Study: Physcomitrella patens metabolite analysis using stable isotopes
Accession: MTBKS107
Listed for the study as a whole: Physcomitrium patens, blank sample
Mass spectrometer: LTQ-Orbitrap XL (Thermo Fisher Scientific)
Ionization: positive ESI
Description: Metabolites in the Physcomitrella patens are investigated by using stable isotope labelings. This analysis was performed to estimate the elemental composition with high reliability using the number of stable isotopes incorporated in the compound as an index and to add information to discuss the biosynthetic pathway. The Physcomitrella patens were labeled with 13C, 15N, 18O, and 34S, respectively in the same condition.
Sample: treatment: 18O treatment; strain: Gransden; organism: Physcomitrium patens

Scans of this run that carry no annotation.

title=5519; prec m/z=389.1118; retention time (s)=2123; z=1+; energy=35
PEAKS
mz 370.944 abund 183
mz 296.992 abund 999
mz 281.211 abund 43
mz 223.040 abund 54
mz 166.835 abund 72
mz 149.136 abund 113
$$$$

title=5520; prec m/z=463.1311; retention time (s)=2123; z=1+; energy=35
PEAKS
mz 453.971 abund 71
mz 447.870 abund 33
mz 444.877 abund 999
mz 442.374 abund 228
mz 439.191 abund 66
mz 430.381 abund 104
mz 429.043 abund 88
mz 427.352 abund 52
mz 426.654 abund 39
mz 422.133 abund 516
mz 417.010 abund 69
mz 404.219 abund 33
mz 401.131 abund 95
mz 396.451 abund 40
mz 391.297 abund 33
mz 384.233 abund 44
mz 381.741 abund 34
mz 370.949 abund 381
mz 365.275 abund 52
mz 345.229 abund 66
mz 332.177 abund 43
mz 297.079 abund 130
mz 251.201 abund 46
mz 243.749 abund 37
mz 223.196 abund 152
mz 213.243 abund 41
mz 193.926 abund 75
mz 183.967 abund 36
$$$$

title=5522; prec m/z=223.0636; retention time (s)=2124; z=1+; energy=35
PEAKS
mz 209.024 abund 90
mz 208.104 abund 175
mz 207.127 abund 999
mz 182.994 abund 36
$$$$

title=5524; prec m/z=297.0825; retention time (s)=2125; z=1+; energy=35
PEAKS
mz 281.134 abund 999
$$$$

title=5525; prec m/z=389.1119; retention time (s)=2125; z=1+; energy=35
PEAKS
mz 370.948 abund 149
mz 296.876 abund 999
mz 281.074 abund 38
mz 223.188 abund 65
mz 166.991 abund 78
mz 149.120 abund 112
$$$$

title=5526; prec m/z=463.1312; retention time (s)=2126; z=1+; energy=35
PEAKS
mz 454.046 abund 62
mz 446.152 abund 53
mz 445.152 abund 999
mz 444.053 abund 193
mz 441.350 abund 127
mz 426.944 abund 242
mz 421.957 abund 528
mz 417.193 abund 121
mz 403.236 abund 75
mz 400.189 abund 121
mz 399.027 abund 79
mz 371.955 abund 42
mz 371.105 abund 248
mz 364.786 abund 55
mz 338.294 abund 49
mz 337.109 abund 50
mz 333.223 abund 80
mz 325.313 abund 81
mz 297.123 abund 175
mz 286.201 abund 87
mz 281.161 abund 57
mz 271.119 abund 80
mz 263.288 abund 57
mz 223.160 abund 96
mz 209.180 abund 43
mz 208.198 abund 42
mz 207.208 abund 41
mz 178.039 abund 38
$$$$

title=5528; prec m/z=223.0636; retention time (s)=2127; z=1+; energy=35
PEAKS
mz 209.057 abund 89
mz 208.102 abund 209
mz 207.074 abund 999
mz 182.965 abund 38
$$$$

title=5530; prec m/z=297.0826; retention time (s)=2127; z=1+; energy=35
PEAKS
mz 281.106 abund 999
$$$$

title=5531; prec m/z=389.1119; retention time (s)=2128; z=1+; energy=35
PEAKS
mz 371.142 abund 185
mz 370.151 abund 29
mz 343.141 abund 23
mz 325.034 abund 29
mz 297.014 abund 999
mz 281.163 abund 30
mz 223.153 abund 42
mz 166.958 abund 83
mz 149.118 abund 108
$$$$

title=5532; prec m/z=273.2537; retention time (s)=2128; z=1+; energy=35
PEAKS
mz 255.089 abund 52
mz 228.176 abund 999
$$$$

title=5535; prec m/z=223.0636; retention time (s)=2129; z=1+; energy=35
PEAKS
mz 209.038 abund 88
mz 207.128 abund 999
$$$$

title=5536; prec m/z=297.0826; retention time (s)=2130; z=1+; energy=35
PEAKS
mz 281.087 abund 999
$$$$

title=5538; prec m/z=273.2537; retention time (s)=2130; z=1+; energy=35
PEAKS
mz 255.142 abund 51
mz 228.191 abund 999
$$$$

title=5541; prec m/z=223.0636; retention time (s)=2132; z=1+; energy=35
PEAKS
mz 209.030 abund 69
mz 207.156 abund 999
$$$$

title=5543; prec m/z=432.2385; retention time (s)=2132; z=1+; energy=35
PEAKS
mz 387.106 abund 999
mz 369.093 abund 62
mz 344.135 abund 30
mz 281.068 abund 82
mz 267.177 abund 42
mz 263.191 abund 26
$$$$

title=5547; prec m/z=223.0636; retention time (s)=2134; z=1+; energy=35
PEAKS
mz 209.051 abund 76
mz 207.084 abund 999
$$$$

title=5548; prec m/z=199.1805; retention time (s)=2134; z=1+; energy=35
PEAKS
mz 158.081 abund 122
mz 117.149 abund 79
mz 100.062 abund 344
mz 74.078 abund 999
mz 72.087 abund 27
$$$$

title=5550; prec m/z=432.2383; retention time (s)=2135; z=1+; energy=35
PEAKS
mz 387.045 abund 999
mz 369.227 abund 65
mz 344.193 abund 24
mz 281.164 abund 85
mz 267.118 abund 34
mz 263.185 abund 22
$$$$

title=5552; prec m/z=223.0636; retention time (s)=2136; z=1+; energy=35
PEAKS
mz 209.034 abund 95
mz 208.081 abund 184
mz 207.134 abund 999
mz 183.046 abund 41
$$$$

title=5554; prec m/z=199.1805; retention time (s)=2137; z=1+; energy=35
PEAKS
mz 158.135 abund 78
mz 117.154 abund 82
mz 100.061 abund 352
mz 74.069 abund 999
$$$$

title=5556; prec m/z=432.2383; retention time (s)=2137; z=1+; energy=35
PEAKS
mz 387.149 abund 999
mz 369.300 abund 72
mz 344.233 abund 25
mz 343.311 abund 22
mz 281.070 abund 80
mz 267.133 abund 48
$$$$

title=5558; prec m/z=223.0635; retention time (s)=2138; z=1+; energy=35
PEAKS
mz 209.100 abund 83
mz 208.120 abund 184
mz 207.119 abund 999
mz 183.054 abund 39
$$$$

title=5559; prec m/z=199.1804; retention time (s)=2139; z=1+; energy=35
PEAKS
mz 181.115 abund 36
mz 158.001 abund 236
mz 117.117 abund 226
mz 100.050 abund 999
$$$$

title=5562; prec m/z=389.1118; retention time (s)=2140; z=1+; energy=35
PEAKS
mz 372.183 abund 24
mz 370.944 abund 163
mz 296.977 abund 999
mz 281.092 abund 32
mz 223.041 abund 45
mz 167.061 abund 72
mz 149.087 abund 97
mz 133.084 abund 25
$$$$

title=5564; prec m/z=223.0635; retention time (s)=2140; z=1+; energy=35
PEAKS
mz 209.094 abund 93
mz 208.053 abund 229
mz 207.070 abund 999
mz 183.119 abund 40
$$$$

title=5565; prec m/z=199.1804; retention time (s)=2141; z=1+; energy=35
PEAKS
mz 158.081 abund 83
mz 117.060 abund 92
mz 100.054 abund 390
mz 74.082 abund 999
mz 72.021 abund 31
$$$$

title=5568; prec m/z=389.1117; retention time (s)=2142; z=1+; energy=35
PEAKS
mz 371.127 abund 149
mz 352.945 abund 21
mz 296.925 abund 999
mz 281.240 abund 31
mz 223.096 abund 45
mz 166.966 abund 65
mz 149.046 abund 123
mz 133.171 abund 32
$$$$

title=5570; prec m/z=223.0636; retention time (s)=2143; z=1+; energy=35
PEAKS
mz 209.078 abund 80
mz 208.125 abund 194
mz 207.064 abund 999
mz 183.048 abund 36
$$$$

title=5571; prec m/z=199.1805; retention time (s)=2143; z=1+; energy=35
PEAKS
mz 157.954 abund 163
mz 100.062 abund 328
mz 74.074 abund 999
mz 72.097 abund 32
$$$$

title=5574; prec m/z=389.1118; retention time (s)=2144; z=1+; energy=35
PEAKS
mz 370.979 abund 169
mz 296.927 abund 999
mz 281.243 abund 23
mz 222.974 abund 39
mz 166.829 abund 61
mz 149.096 abund 121
$$$$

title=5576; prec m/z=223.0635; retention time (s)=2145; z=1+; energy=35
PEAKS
mz 209.060 abund 79
mz 208.140 abund 198
mz 207.069 abund 999
mz 183.031 abund 42
$$$$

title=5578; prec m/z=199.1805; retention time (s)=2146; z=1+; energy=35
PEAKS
mz 181.198 abund 45
mz 158.032 abund 270
mz 117.156 abund 86
mz 100.032 abund 355
mz 74.089 abund 999
mz 72.091 abund 24
$$$$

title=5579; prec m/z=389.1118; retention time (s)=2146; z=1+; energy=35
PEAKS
mz 371.039 abund 150
mz 296.975 abund 999
mz 281.238 abund 33
mz 223.160 abund 34
mz 166.910 abund 55
mz 149.001 abund 113
$$$$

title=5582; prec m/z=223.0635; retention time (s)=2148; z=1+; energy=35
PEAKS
mz 209.012 abund 85
mz 208.090 abund 169
mz 207.123 abund 999
mz 182.971 abund 36
$$$$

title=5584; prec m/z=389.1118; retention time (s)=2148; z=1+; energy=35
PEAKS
mz 370.982 abund 151
mz 296.999 abund 999
mz 280.964 abund 30
mz 223.154 abund 72
mz 166.958 abund 60
mz 149.159 abund 115
$$$$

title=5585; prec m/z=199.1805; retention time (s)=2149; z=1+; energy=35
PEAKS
mz 184.195 abund 22
mz 181.165 abund 133
mz 178.134 abund 26
mz 171.134 abund 24
mz 157.954 abund 657
mz 153.097 abund 22
mz 127.078 abund 43
mz 100.116 abund 387
mz 74.060 abund 999
$$$$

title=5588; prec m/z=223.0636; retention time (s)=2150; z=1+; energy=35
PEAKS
mz 209.061 abund 91
mz 208.063 abund 204
mz 207.071 abund 999
mz 183.046 abund 40
$$$$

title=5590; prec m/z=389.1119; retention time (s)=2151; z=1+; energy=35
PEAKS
mz 371.031 abund 182
mz 325.254 abund 23
mz 296.979 abund 999
mz 281.167 abund 25
mz 223.091 abund 54
mz 166.971 abund 79
mz 149.195 abund 94
mz 133.058 abund 35
$$$$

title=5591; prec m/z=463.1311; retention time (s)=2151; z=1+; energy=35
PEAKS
mz 446.083 abund 96
mz 444.968 abund 999
mz 443.764 abund 29
mz 440.933 abund 33
mz 439.415 abund 65
mz 434.454 abund 23
mz 431.687 abund 21
mz 429.105 abund 32
mz 426.869 abund 48
mz 422.141 abund 365
mz 417.102 abund 56
mz 412.419 abund 33
mz 401.335 abund 25
mz 399.261 abund 61
mz 382.229 abund 21
mz 371.007 abund 127
mz 281.271 abund 22
mz 223.093 abund 25
mz 219.015 abund 40
mz 208.068 abund 39
mz 192.966 abund 50
mz 149.124 abund 30
$$$$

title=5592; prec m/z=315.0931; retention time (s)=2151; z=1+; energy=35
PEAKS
mz 306.223 abund 30
mz 303.004 abund 33
mz 299.094 abund 22
mz 297.169 abund 999
mz 292.690 abund 28
mz 290.828 abund 23
mz 287.342 abund 45
mz 283.179 abund 51
mz 273.940 abund 232
mz 269.249 abund 80
mz 265.273 abund 24
mz 255.067 abund 29
mz 223.150 abund 109
mz 222.187 abund 26
mz 216.228 abund 27
mz 186.957 abund 29
mz 175.046 abund 38
mz 169.110 abund 24
mz 123.103 abund 26
mz 115.135 abund 29
$$$$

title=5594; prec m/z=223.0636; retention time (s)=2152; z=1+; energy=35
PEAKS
mz 209.064 abund 98
mz 208.069 abund 189
mz 207.077 abund 999
mz 183.061 abund 31
$$$$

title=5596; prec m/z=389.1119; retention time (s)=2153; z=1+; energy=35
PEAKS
mz 371.009 abund 136
mz 297.054 abund 999
mz 281.138 abund 37
mz 223.038 abund 66
mz 166.868 abund 71
mz 149.110 abund 88
$$$$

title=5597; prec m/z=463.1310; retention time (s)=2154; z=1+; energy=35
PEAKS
mz 454.975 abund 23
mz 453.164 abund 35
mz 444.910 abund 999
mz 439.522 abund 43
mz 435.038 abund 23
mz 432.190 abund 28
mz 429.179 abund 47
mz 427.348 abund 60
mz 424.873 abund 40
mz 422.654 abund 28
mz 421.849 abund 222
mz 406.195 abund 20
mz 400.032 abund 88
mz 399.197 abund 67
mz 383.261 abund 33
mz 380.843 abund 37
mz 373.300 abund 54
mz 371.104 abund 70
mz 297.098 abund 93
mz 281.172 abund 39
mz 237.071 abund 21
mz 222.881 abund 26
mz 217.044 abund 23
mz 210.976 abund 23
mz 208.092 abund 62
mz 191.107 abund 26
$$$$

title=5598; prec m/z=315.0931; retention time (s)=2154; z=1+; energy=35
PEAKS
mz 297.037 abund 999
mz 296.364 abund 145
mz 294.987 abund 29
mz 293.965 abund 22
mz 279.157 abund 27
mz 273.755 abund 292
mz 271.226 abund 54
mz 270.250 abund 21
mz 268.993 abund 90
mz 259.205 abund 37
mz 258.172 abund 40
mz 255.136 abund 69
mz 243.111 abund 37
mz 228.207 abund 21
mz 225.270 abund 32
mz 223.032 abund 240
mz 218.998 abund 37
mz 197.189 abund 22
mz 186.969 abund 27
mz 177.199 abund 31
mz 123.151 abund 45
$$$$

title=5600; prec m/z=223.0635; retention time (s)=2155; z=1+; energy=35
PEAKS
mz 209.063 abund 102
mz 208.079 abund 179
mz 207.104 abund 999
mz 183.101 abund 34
$$$$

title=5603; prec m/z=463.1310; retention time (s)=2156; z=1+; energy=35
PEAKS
mz 447.985 abund 52
mz 445.724 abund 64
mz 444.942 abund 999
mz 444.126 abund 34
mz 437.747 abund 54
mz 427.173 abund 74
mz 421.956 abund 280
mz 418.096 abund 39
mz 416.988 abund 82
mz 413.412 abund 29
mz 410.100 abund 30
mz 382.152 abund 45
mz 381.461 abund 42
mz 378.416 abund 27
mz 371.047 abund 98
mz 308.024 abund 37
mz 296.922 abund 63
mz 240.806 abund 21
mz 223.169 abund 63
mz 220.278 abund 25
mz 211.149 abund 44
mz 209.166 abund 35
mz 207.139 abund 32
mz 193.957 abund 37
$$$$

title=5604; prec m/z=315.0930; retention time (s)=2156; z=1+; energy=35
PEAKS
mz 305.722 abund 40
mz 299.086 abund 30
mz 296.964 abund 999
mz 293.974 abund 29
mz 286.973 abund 27
mz 273.984 abund 163
mz 273.294 abund 52
mz 272.258 abund 23
mz 270.929 abund 22
mz 269.226 abund 76
mz 252.298 abund 31
mz 239.093 abund 21
mz 223.089 abund 191
mz 215.201 abund 21
mz 179.224 abund 22
$$$$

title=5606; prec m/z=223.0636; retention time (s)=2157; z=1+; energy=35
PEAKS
mz 209.078 abund 89
mz 208.097 abund 182
mz 207.135 abund 999
mz 183.049 abund 38
$$$$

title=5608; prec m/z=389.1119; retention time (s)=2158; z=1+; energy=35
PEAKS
mz 370.890 abund 173
mz 296.919 abund 999
mz 281.151 abund 25
mz 223.146 abund 45
mz 166.922 abund 50
mz 149.092 abund 102
mz 133.056 abund 30
$$$$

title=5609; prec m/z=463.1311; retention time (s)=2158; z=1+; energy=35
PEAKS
mz 451.197 abund 44
mz 446.943 abund 72
mz 445.427 abund 595
mz 444.663 abund 999
mz 443.342 abund 63
mz 442.519 abund 105
mz 439.449 abund 69
mz 427.277 abund 153
mz 422.072 abund 283
mz 421.182 abund 107
mz 419.133 abund 37
mz 410.264 abund 180
mz 404.052 abund 42
mz 401.390 abund 45
mz 400.156 abund 42
mz 370.662 abund 211
mz 335.868 abund 66
mz 315.346 abund 45
mz 309.175 abund 95
mz 305.940 abund 34
mz 304.849 abund 46
mz 297.004 abund 58
mz 249.063 abund 58
mz 239.118 abund 37
mz 223.136 abund 180
mz 207.108 abund 40
mz 192.880 abund 78
mz 175.158 abund 36
$$$$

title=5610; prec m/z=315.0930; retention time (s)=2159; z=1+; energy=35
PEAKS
mz 298.781 abund 54
mz 296.988 abund 999
mz 296.254 abund 143
mz 291.851 abund 22
mz 287.222 abund 34
mz 283.320 abund 28
mz 280.147 abund 34
mz 274.069 abund 219
mz 271.325 abund 48
mz 270.165 abund 35
mz 269.154 abund 140
mz 255.104 abund 48
mz 251.187 abund 25
mz 245.177 abund 27
mz 241.002 abund 28
mz 223.100 abund 63
mz 184.847 abund 29
mz 157.154 abund 21
$$$$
